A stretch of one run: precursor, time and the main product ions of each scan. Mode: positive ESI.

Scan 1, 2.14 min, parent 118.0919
73.005 = 167, 105.039 = 1000, 106.944 = 694, 111.000 = 167

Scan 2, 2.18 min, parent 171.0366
83.048 = 597, 85.064 = 274, 85.081 = 436, 87.044 = 1000, 87.053 = 484, 93.042 = 113, 99.001 = 419, 109.100 = 484, 123.011 = 532, 153.074 = 548,
166.818 = 97

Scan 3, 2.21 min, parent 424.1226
114.001 = 142, 116.016 = 64, 138.003 = 61, 156.011 = 188, 174.021 = 100, 186.020 = 102, 189.034 = 52, 192.033 = 561, 214.018 = 235, 232.027 = 72,
241.027 = 61, 259.038 = 500, 260.021 = 240, 260.042 = 65, 277.050 = 298, 278.032 = 95, 295.058 = 1000, 296.064 = 82, 349.069 = 381, 350.074 = 57,
361.068 = 61, 407.072 = 50

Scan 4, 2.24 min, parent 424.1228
84.045 = 89, 114.001 = 157, 116.013 = 56, 140.018 = 73, 156.011 = 230, 174.023 = 87, 186.022 = 96, 192.033 = 590, 214.017 = 254, 232.027 = 72,
241.028 = 59, 259.038 = 615, 260.022 = 263, 260.039 = 125, 261.028 = 57, 277.050 = 306, 278.032 = 92, 295.059 = 1000, 296.060 = 94, 349.070 = 471,
350.075 = 79, 361.067 = 85

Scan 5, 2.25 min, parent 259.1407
84.043 = 67, 84.081 = 592, 85.082 = 127, 114.055 = 148, 115.054 = 35, 122.095 = 77, 142.049 = 25, 149.106 = 36, 153.956 = 54, 154.960 = 28,
159.971 = 56, 168.104 = 52, 170.081 = 49, 176.985 = 155, 177.974 = 25, 195.114 = 444, 196.120 = 35, 197.098 = 34, 213.122 = 1000, 213.154 = 40,
214.127 = 86, 214.149 = 40

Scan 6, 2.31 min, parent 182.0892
91.054 = 889, 92.058 = 113, 94.042 = 39, 95.049 = 313, 103.053 = 23, 107.049 = 220, 109.064 = 26, 117.058 = 22, 118.066 = 32, 119.049 = 518,
119.069 = 58, 120.052 = 61, 121.065 = 38, 123.043 = 716, 124.048 = 96, 136.075 = 1000, 137.079 = 137, 147.043 = 168, 147.060 = 35, 148.046 = 28,
165.053 = 127

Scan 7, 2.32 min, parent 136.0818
80.051 = 22, 81.032 = 60, 91.054 = 1000, 91.080 = 31, 92.057 = 156, 93.059 = 32, 94.042 = 30, 107.050 = 213, 108.056 = 26, 118.063 = 43,
119.050 = 144

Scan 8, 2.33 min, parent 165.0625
77.038 = 87, 81.036 = 37, 91.055 = 442, 92.057 = 88, 94.039 = 83, 94.049 = 44, 94.881 = 46, 95.049 = 1000, 95.057 = 143, 96.054 = 42,
104.056 = 37, 107.061 = 61, 119.049 = 580, 120.054 = 53, 120.064 = 36, 121.063 = 93, 123.044 = 926, 123.957 = 34, 124.043 = 30, 124.059 = 31,
141.060 = 33, 147.042 = 61

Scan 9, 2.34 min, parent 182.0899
91.054 = 762, 92.058 = 94, 94.041 = 28, 95.049 = 213, 107.050 = 163, 118.065 = 49, 119.049 = 527, 120.051 = 62, 121.064 = 30, 123.044 = 697,
124.048 = 55, 136.076 = 1000, 136.097 = 38, 137.061 = 33, 137.079 = 107, 147.045 = 152, 148.050 = 23, 165.055 = 112

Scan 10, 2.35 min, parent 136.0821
77.038 = 21, 91.054 = 1000, 92.058 = 111, 93.057 = 28, 94.042 = 65, 107.049 = 193, 108.050 = 22, 109.065 = 47, 117.056 = 27, 118.064 = 53,
119.049 = 237, 119.077 = 28, 120.046 = 27

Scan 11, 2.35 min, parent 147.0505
86.964 = 79, 91.028 = 42, 91.053 = 583, 92.901 = 63, 99.055 = 74, 103.068 = 84, 104.039 = 26, 105.064 = 55, 119.048 = 1000, 120.057 = 135,
121.022 = 84, 121.030 = 55, 121.957 = 24, 128.953 = 63, 130.084 = 61

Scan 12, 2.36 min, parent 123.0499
78.050 = 27, 81.032 = 67, 81.051 = 23, 94.042 = 74, 94.929 = 34, 95.050 = 1000, 97.081 = 23, 103.053 = 149, 111.056 = 48

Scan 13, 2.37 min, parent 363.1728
91.054 = 117, 95.050 = 52, 119.049 = 230, 123.044 = 275, 136.075 = 606, 137.080 = 37, 147.046 = 121, 165.054 = 699, 166.058 = 29, 182.081 = 1000,
182.103 = 87, 182.120 = 22, 183.085 = 123, 183.099 = 25

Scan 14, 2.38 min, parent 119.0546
91.055 = 1000, 92.059 = 82

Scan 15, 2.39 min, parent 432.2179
84.045 = 53, 104.049 = 79, 119.088 = 30, 121.076 = 609, 130.051 = 50, 166.050 = 45, 182.079 = 33, 186.103 = 50, 187.087 = 70, 187.095 = 52,
208.064 = 31, 212.067 = 34, 232.111 = 332, 233.089 = 161, 233.109 = 37, 233.132 = 83, 250.118 = 1000, 250.140 = 113, 251.124 = 179, 267.125 = 46,
389.182 = 68, 430.181 = 95

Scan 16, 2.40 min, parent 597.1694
136.085 = 175, 165.054 = 136, 182.075 = 281, 182.088 = 136, 224.003 = 100, 227.063 = 91, 233.088 = 115, 238.014 = 166, 287.037 = 97, 314.092 = 94,
353.153 = 103, 354.149 = 100, 372.065 = 350, 415.035 = 94, 417.073 = 1000, 418.076 = 121, 465.104 = 112, 466.059 = 94, 467.054 = 91, 468.233 = 151,
509.040 = 112, 511.305 = 103

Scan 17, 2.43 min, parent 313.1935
84.047 = 34, 86.096 = 229, 91.054 = 330, 95.072 = 37, 100.077 = 37, 103.052 = 36, 118.058 = 64, 119.048 = 172, 123.045 = 169, 123.072 = 36,
130.053 = 38, 132.105 = 254, 136.076 = 643, 165.055 = 538, 166.057 = 138, 182.081 = 1000, 182.103 = 59, 183.086 = 154, 183.099 = 67, 207.096 = 41,
273.116 = 36, 296.180 = 36

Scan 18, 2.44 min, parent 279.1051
132.994 = 217, 135.949 = 326, 136.953 = 143, 148.989 = 213, 149.023 = 1000, 153.955 = 508, 158.972 = 97, 165.059 = 103, 167.034 = 155, 171.033 = 107,
176.982 = 859, 177.006 = 112, 179.000 = 139, 195.006 = 252, 196.007 = 163, 200.005 = 105, 201.038 = 109, 203.002 = 128, 219.058 = 440, 236.036 = 153,
236.048 = 118, 238.062 = 182

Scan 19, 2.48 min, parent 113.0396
83.118 = 40, 95.023 = 200, 95.877 = 60, 96.008 = 1000, 96.024 = 200, 100.931 = 47

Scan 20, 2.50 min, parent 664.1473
113.044 = 35, 136.063 = 1000, 136.090 = 33, 137.065 = 112, 221.091 = 33, 232.083 = 159, 245.071 = 39, 259.036 = 38, 348.066 = 120, 348.120 = 39,
424.099 = 91, 428.038 = 278, 428.062 = 102, 428.130 = 73, 461.496 = 47, 494.195 = 37, 524.057 = 243, 526.050 = 60, 542.067 = 417, 542.163 = 37,
543.052 = 59, 543.077 = 97

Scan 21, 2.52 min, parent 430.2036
114.042 = 237, 121.076 = 398, 122.059 = 434, 136.062 = 388, 137.075 = 276, 138.073 = 201, 187.084 = 253, 220.986 = 204, 250.122 = 470, 266.112 = 1000,
267.116 = 214, 274.089 = 266, 284.134 = 296, 346.140 = 681, 358.144 = 257, 376.152 = 562, 389.183 = 214, 394.161 = 875, 394.193 = 207, 395.158 = 211,
412.174 = 694, 430.205 = 349

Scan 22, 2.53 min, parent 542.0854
161.967 = 170, 189.858 = 156, 203.979 = 316, 205.011 = 165, 219.975 = 208, 238.979 = 198, 240.981 = 151, 243.974 = 222, 243.978 = 382, 243.983 = 264,
248.023 = 175, 251.980 = 156, 256.988 = 1000, 289.992 = 151, 295.984 = 392, 297.988 = 274, 317.012 = 269, 334.010 = 523, 358.014 = 160, 411.038 = 241,
430.035 = 849, 479.570 = 156

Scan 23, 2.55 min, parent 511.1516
153.011 = 105, 200.026 = 86, 208.106 = 102, 231.082 = 124, 231.877 = 83, 233.074 = 92, 265.024 = 96, 267.001 = 83, 267.059 = 1000, 267.090 = 143,
267.109 = 89, 269.031 = 92, 273.063 = 83, 308.091 = 233, 336.025 = 96, 353.058 = 83, 360.419 = 102, 374.205 = 124, 408.047 = 86, 412.152 = 89,
431.063 = 89, 509.168 = 102

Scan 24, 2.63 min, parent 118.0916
93.104 = 45, 109.026 = 61, 118.093 = 1000

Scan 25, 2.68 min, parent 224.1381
77.040 = 134, 78.998 = 117, 89.032 = 117, 91.055 = 878, 93.070 = 829, 95.049 = 117, 108.043 = 193, 108.055 = 184, 119.048 = 293, 121.065 = 314,
148.036 = 138, 148.063 = 142, 149.025 = 121, 165.053 = 1000, 165.081 = 146, 165.109 = 117, 166.060 = 234, 176.071 = 226, 180.995 = 100, 185.073 = 130,
222.076 = 352, 222.101 = 100

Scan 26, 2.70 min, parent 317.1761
117.067 = 195, 143.027 = 188, 143.071 = 474, 144.080 = 571, 145.086 = 253, 157.071 = 201, 168.064 = 227, 169.098 = 286, 171.090 = 734, 172.099 = 1000,
186.101 = 266, 187.107 = 188, 188.121 = 351, 197.966 = 188, 198.898 = 195, 202.104 = 201, 204.109 = 221, 238.913 = 195, 274.926 = 195, 294.865 = 201,
298.094 = 208, 299.099 = 208

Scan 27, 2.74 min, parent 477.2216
84.042 = 84, 108.046 = 29, 110.061 = 333, 110.072 = 59, 111.063 = 22, 130.051 = 110, 222.077 = 209, 222.116 = 29, 223.079 = 47, 239.103 = 1000,
239.134 = 53, 239.146 = 41, 240.105 = 141

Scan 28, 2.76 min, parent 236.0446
84.045 = 504, 93.032 = 153, 94.042 = 68, 108.060 = 78, 110.061 = 1000, 125.002 = 301, 130.050 = 169, 133.050 = 73, 133.060 = 73, 139.020 = 78,
149.031 = 135, 158.986 = 75, 175.019 = 73, 175.090 = 160, 176.988 = 196, 193.031 = 274, 193.092 = 171, 194.996 = 178, 195.048 = 84, 221.096 = 123,
222.076 = 434, 222.097 = 158

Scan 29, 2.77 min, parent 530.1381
140.071 = 237, 145.082 = 252, 210.989 = 229, 211.169 = 328, 212.973 = 221, 213.966 = 252, 222.009 = 221, 229.969 = 275, 239.103 = 496, 252.014 = 221,
270.857 = 229, 281.100 = 252, 304.011 = 244, 409.058 = 443, 438.440 = 252, 439.983 = 237, 440.109 = 1000, 443.084 = 557, 461.086 = 641, 486.127 = 374,
493.107 = 260, 513.095 = 313

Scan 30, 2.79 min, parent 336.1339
84.043 = 210, 113.069 = 217, 116.059 = 231, 116.074 = 210, 130.051 = 560, 144.981 = 224, 145.056 = 573, 146.060 = 343, 147.062 = 210, 161.068 = 797,
162.052 = 552, 165.083 = 224, 190.048 = 1000, 191.054 = 378, 192.136 = 231, 198.898 = 280, 207.074 = 608, 227.085 = 608, 232.112 = 259, 247.856 = 238,
249.044 = 245, 290.114 = 343

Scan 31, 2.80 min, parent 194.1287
82.087 = 124, 92.948 = 255, 107.049 = 577, 110.063 = 190, 110.071 = 204, 123.967 = 182, 135.045 = 1000, 135.070 = 190, 137.017 = 168, 137.176 = 80,
138.061 = 248, 166.985 = 117, 168.094 = 139

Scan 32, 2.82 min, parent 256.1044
82.078 = 218, 95.061 = 195, 106.033 = 211, 106.064 = 188, 116.067 = 211, 131.992 = 278, 155.978 = 218, 158.061 = 203, 168.060 = 233, 174.129 = 203,
174.990 = 414, 176.985 = 428, 184.062 = 256, 184.077 = 211, 184.164 = 256, 185.982 = 233, 196.074 = 1000, 210.087 = 406, 218.013 = 203, 219.889 = 233,
247.023 = 195, 256.108 = 414

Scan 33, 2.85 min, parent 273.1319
84.042 = 317, 115.086 = 381, 116.948 = 246, 130.049 = 238, 140.963 = 278, 142.051 = 357, 142.100 = 310, 148.989 = 540, 151.966 = 254, 174.986 = 444,
176.986 = 444, 191.085 = 310, 194.098 = 286, 195.001 = 651, 203.015 = 413, 204.965 = 254, 207.087 = 254, 212.102 = 238, 214.071 = 1000, 228.102 = 262,
255.013 = 294, 256.081 = 341

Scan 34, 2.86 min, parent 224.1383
79.056 = 185, 91.053 = 945, 93.069 = 875, 102.045 = 140, 103.053 = 410, 105.043 = 140, 107.050 = 360, 109.065 = 210, 119.060 = 140, 120.049 = 155,
121.058 = 350, 121.070 = 680, 122.068 = 150, 134.056 = 200, 135.049 = 140, 149.023 = 320, 158.099 = 145, 165.054 = 1000, 166.060 = 125, 167.030 = 120,
171.014 = 140, 206.167 = 155

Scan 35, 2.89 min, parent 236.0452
95.058 = 277, 102.944 = 241, 125.004 = 991, 148.990 = 232, 161.093 = 322, 161.986 = 268, 166.959 = 241, 176.014 = 544, 176.977 = 286, 176.987 = 241,
179.003 = 438, 186.130 = 268, 191.996 = 322, 193.032 = 1000, 193.052 = 241, 194.980 = 277, 195.044 = 402, 201.093 = 241, 203.008 = 322, 206.977 = 259,
219.029 = 259, 221.027 = 277

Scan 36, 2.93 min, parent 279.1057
134.974 = 126, 135.945 = 168, 136.955 = 208, 148.058 = 107, 149.023 = 578, 149.036 = 130, 153.956 = 263, 154.969 = 138, 162.970 = 117, 171.037 = 141,
173.053 = 116, 176.984 = 1000, 177.987 = 242, 178.992 = 209, 194.998 = 190, 196.004 = 170, 201.047 = 227, 202.997 = 146, 204.005 = 148, 219.034 = 108,
219.054 = 209, 236.037 = 116

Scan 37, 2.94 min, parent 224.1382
79.055 = 142, 91.054 = 808, 92.063 = 134, 93.070 = 197, 95.048 = 88, 102.047 = 131, 103.054 = 82, 113.023 = 77, 121.063 = 521, 135.042 = 82,
143.034 = 90, 149.024 = 99, 163.032 = 71, 163.044 = 82, 164.985 = 82, 165.055 = 1000, 165.877 = 71, 170.031 = 93, 176.979 = 99, 179.126 = 79,
185.974 = 82, 222.137 = 93

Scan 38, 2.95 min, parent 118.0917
71.033 = 182, 96.034 = 1000

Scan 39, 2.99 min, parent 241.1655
84.046 = 1000, 84.100 = 182, 103.939 = 182, 105.067 = 234, 110.059 = 854, 111.069 = 204, 127.074 = 212, 131.036 = 219, 135.083 = 197, 141.063 = 161,
156.998 = 204, 177.087 = 270, 182.988 = 204, 185.980 = 226, 186.053 = 204, 188.946 = 248, 189.120 = 168, 196.097 = 204, 200.985 = 175, 203.073 = 299,
216.914 = 197, 230.011 = 168

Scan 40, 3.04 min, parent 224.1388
79.054 = 152, 86.073 = 133, 91.051 = 256, 91.060 = 431, 93.070 = 881, 94.073 = 261, 103.057 = 204, 107.048 = 142, 121.065 = 877, 135.042 = 128,
141.974 = 171, 149.024 = 403, 159.092 = 128, 165.057 = 1000, 165.189 = 104, 166.062 = 128, 179.134 = 118, 180.070 = 118, 180.964 = 128, 191.962 = 137,
195.033 = 133, 202.956 = 123

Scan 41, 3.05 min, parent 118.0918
72.248 = 30, 78.805 = 30, 99.999 = 56, 114.043 = 207, 118.088 = 1000

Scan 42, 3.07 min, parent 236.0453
87.968 = 164, 89.960 = 181, 106.993 = 404, 121.009 = 193, 125.001 = 631, 128.964 = 216, 136.956 = 170, 143.016 = 199, 150.042 = 175, 153.002 = 199,
153.962 = 193, 158.975 = 199, 162.972 = 251, 167.052 = 205, 175.018 = 275, 176.987 = 1000, 193.015 = 333, 193.031 = 444, 193.982 = 398, 194.995 = 287,
196.005 = 187, 219.077 = 181

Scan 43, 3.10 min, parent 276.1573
130.980 = 92, 132.993 = 120, 148.986 = 123, 148.998 = 96, 149.026 = 63, 153.955 = 185, 154.965 = 71, 158.972 = 135, 158.986 = 63, 162.971 = 115,
176.984 = 1000, 177.010 = 76, 177.985 = 87, 194.997 = 115, 196.002 = 78, 202.998 = 367, 203.011 = 90, 219.027 = 89, 219.048 = 68, 221.014 = 78,
236.043 = 93, 258.121 = 92

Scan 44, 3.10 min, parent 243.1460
72.935 = 158, 93.059 = 217, 102.967 = 184, 104.967 = 164, 107.068 = 164, 113.966 = 224, 116.968 = 171, 118.941 = 164, 131.973 = 138, 135.051 = 178,
155.008 = 145, 163.061 = 151, 164.052 = 151, 168.064 = 184, 172.980 = 145, 173.008 = 197, 174.973 = 158, 199.107 = 191, 215.116 = 178, 221.073 = 191,
241.156 = 1000, 241.185 = 178

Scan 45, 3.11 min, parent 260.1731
84.045 = 209, 114.091 = 1000, 115.096 = 112, 120.982 = 46, 130.050 = 59, 131.118 = 408, 136.953 = 83, 138.089 = 151, 138.098 = 83, 148.989 = 50,
153.975 = 50, 155.113 = 70, 159.969 = 98, 176.985 = 235, 178.996 = 55, 194.995 = 64, 195.998 = 62, 196.146 = 65, 197.127 = 369, 198.129 = 167,
243.136 = 256, 244.135 = 61

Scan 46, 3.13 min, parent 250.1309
85.049 = 212, 85.067 = 218, 91.057 = 199, 94.080 = 250, 105.071 = 179, 112.078 = 192, 118.048 = 199, 121.077 = 1000, 129.070 = 173, 130.048 = 212,
137.040 = 205, 145.007 = 186, 167.074 = 186, 185.101 = 237, 187.089 = 590, 197.106 = 231, 202.109 = 340, 207.961 = 186, 210.163 = 186, 212.944 = 186,
214.892 = 186, 232.111 = 378

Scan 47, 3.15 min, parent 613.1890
130.051 = 82, 131.045 = 132, 162.021 = 54, 177.033 = 509, 179.051 = 168, 185.038 = 141, 199.070 = 183, 211.026 = 101, 231.045 = 1000, 232.044 = 68,
235.022 = 256, 265.032 = 110, 288.067 = 96, 355.074 = 262, 409.082 = 61, 409.090 = 52, 484.119 = 597, 484.149 = 110, 485.108 = 54, 485.126 = 102,
486.115 = 70, 538.127 = 115

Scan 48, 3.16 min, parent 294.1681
82.028 = 68, 86.096 = 157, 124.124 = 44, 128.104 = 52, 132.100 = 111, 143.056 = 67, 144.103 = 87, 152.064 = 53, 161.071 = 66, 210.112 = 57,
212.118 = 48, 230.140 = 1000, 230.177 = 84, 230.183 = 66, 231.136 = 114, 234.980 = 70, 248.147 = 87, 258.134 = 399, 276.148 = 737, 276.174 = 71,
276.191 = 59, 277.143 = 63

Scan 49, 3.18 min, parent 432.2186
84.045 = 52, 104.050 = 56, 106.064 = 24, 121.076 = 512, 122.079 = 52, 130.050 = 45, 186.101 = 65, 187.085 = 103, 232.109 = 315, 233.092 = 55,
233.112 = 53, 250.119 = 1000, 251.121 = 126, 252.124 = 22, 266.112 = 55, 430.174 = 21, 430.192 = 26

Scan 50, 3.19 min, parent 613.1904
130.048 = 140, 131.045 = 95, 155.080 = 92, 177.033 = 482, 179.046 = 142, 185.039 = 115, 199.072 = 203, 211.020 = 54, 231.044 = 1000, 231.066 = 108,
231.085 = 55, 232.048 = 88, 235.020 = 350, 265.029 = 95, 288.064 = 73, 355.075 = 361, 409.087 = 76, 484.115 = 735, 485.117 = 127, 486.116 = 65,
538.130 = 138, 595.148 = 80

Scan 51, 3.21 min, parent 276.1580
118.945 = 84, 132.992 = 81, 133.005 = 79, 144.979 = 88, 148.986 = 126, 149.021 = 133, 149.034 = 88, 153.955 = 189, 158.974 = 137, 174.987 = 153,
176.984 = 1000, 177.007 = 146, 194.983 = 98, 194.995 = 257, 200.001 = 66, 201.046 = 65, 202.998 = 171, 203.008 = 136, 219.062 = 64, 223.028 = 64,
230.142 = 71, 236.033 = 114

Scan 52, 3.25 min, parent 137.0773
91.057 = 159, 92.049 = 1000, 93.042 = 40, 93.053 = 62, 93.073 = 170, 102.033 = 170, 108.071 = 182, 112.046 = 210, 114.043 = 261, 121.063 = 125,
122.048 = 131, 125.002 = 182, 128.043 = 40, 133.076 = 131

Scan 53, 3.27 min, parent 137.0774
77.041 = 106, 91.042 = 137, 92.049 = 1000, 92.065 = 161, 93.045 = 56, 94.037 = 186, 110.995 = 43, 120.036 = 224, 120.045 = 335, 121.048 = 379,
122.055 = 199

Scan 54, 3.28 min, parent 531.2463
84.044 = 47, 92.049 = 32, 120.045 = 27, 130.052 = 59, 137.071 = 164, 138.076 = 30, 147.090 = 33, 175.088 = 96, 203.082 = 105, 203.098 = 20,
248.103 = 67, 249.085 = 66, 266.114 = 1000, 266.170 = 33, 267.117 = 139

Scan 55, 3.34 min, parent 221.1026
81.072 = 229, 84.960 = 221, 89.037 = 481, 92.047 = 214, 95.047 = 252, 106.061 = 221, 119.041 = 351, 130.065 = 748, 132.049 = 275, 134.003 = 214,
135.963 = 221, 136.953 = 1000, 141.058 = 221, 153.946 = 321, 153.955 = 321, 162.968 = 763, 163.966 = 237, 175.089 = 634, 186.053 = 252, 204.087 = 229,
206.097 = 221, 206.110 = 260

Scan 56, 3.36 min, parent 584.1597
92.047 = 142, 173.981 = 172, 214.004 = 131, 219.004 = 215, 226.031 = 124, 248.104 = 164, 252.006 = 193, 265.030 = 161, 266.111 = 1000, 277.029 = 193,
279.911 = 179, 311.037 = 142, 366.086 = 128, 377.027 = 131, 384.023 = 135, 403.068 = 241, 419.098 = 153, 447.056 = 131, 449.080 = 467, 449.087 = 416,
450.079 = 274, 567.131 = 153

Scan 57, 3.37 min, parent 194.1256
93.048 = 171, 100.074 = 171, 107.049 = 468, 107.061 = 139, 108.049 = 209, 124.979 = 165, 126.012 = 76, 135.015 = 89, 135.045 = 1000, 136.047 = 209,
138.065 = 158, 162.989 = 152, 164.995 = 177, 176.070 = 209, 181.983 = 171

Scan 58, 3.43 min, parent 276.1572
102.947 = 67, 118.943 = 72, 148.993 = 118, 149.023 = 71, 151.961 = 60, 153.957 = 246, 158.974 = 163, 161.071 = 85, 163.976 = 66, 176.985 = 1000,
177.010 = 113, 177.987 = 108, 179.001 = 76, 192.993 = 68, 194.994 = 158, 194.997 = 169, 202.997 = 80, 203.004 = 62, 219.061 = 62, 230.138 = 380,
236.036 = 253, 258.133 = 173

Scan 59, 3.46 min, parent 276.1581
133.015 = 74, 133.024 = 68, 136.947 = 71, 136.957 = 141, 144.065 = 50, 148.992 = 117, 149.034 = 73, 153.957 = 100, 158.975 = 78, 164.107 = 54,
174.989 = 140, 176.985 = 1000, 194.993 = 257, 195.019 = 77, 196.001 = 71, 202.997 = 142, 219.057 = 107, 230.129 = 63, 230.142 = 131, 236.038 = 60,
238.075 = 56, 258.137 = 69

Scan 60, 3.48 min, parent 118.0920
90.968 = 158, 92.034 = 158, 107.896 = 158, 111.986 = 1000

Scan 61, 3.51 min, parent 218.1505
84.960 = 159, 85.027 = 269, 88.978 = 178, 114.982 = 346, 118.944 = 236, 130.980 = 250, 132.993 = 625, 135.972 = 173, 136.952 = 255, 146.043 = 178,
150.973 = 231, 152.987 = 159, 153.954 = 289, 153.963 = 346, 158.975 = 298, 159.064 = 284, 159.972 = 399, 163.085 = 173, 167.004 = 159, 176.986 = 1000,
187.922 = 159, 194.990 = 524

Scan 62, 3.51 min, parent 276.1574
114.967 = 88, 130.979 = 252, 132.994 = 143, 136.953 = 163, 148.990 = 279, 149.028 = 166, 153.955 = 100, 158.973 = 234, 174.989 = 186, 176.985 = 1000,
177.008 = 102, 179.001 = 118, 189.049 = 86, 194.995 = 458, 203.000 = 576, 205.011 = 100, 210.115 = 125, 219.037 = 131, 219.059 = 102, 230.141 = 120,
236.037 = 236, 258.130 = 120

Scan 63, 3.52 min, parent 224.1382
77.036 = 104, 77.043 = 90, 78.047 = 86, 91.041 = 122, 91.053 = 604, 93.070 = 831, 94.076 = 90, 95.048 = 86, 102.046 = 223, 104.059 = 119,
121.063 = 317, 125.043 = 94, 137.137 = 147, 138.052 = 94, 163.034 = 101, 165.054 = 1000, 165.099 = 155, 166.063 = 299, 181.100 = 101, 195.027 = 112,
196.994 = 101, 209.110 = 90
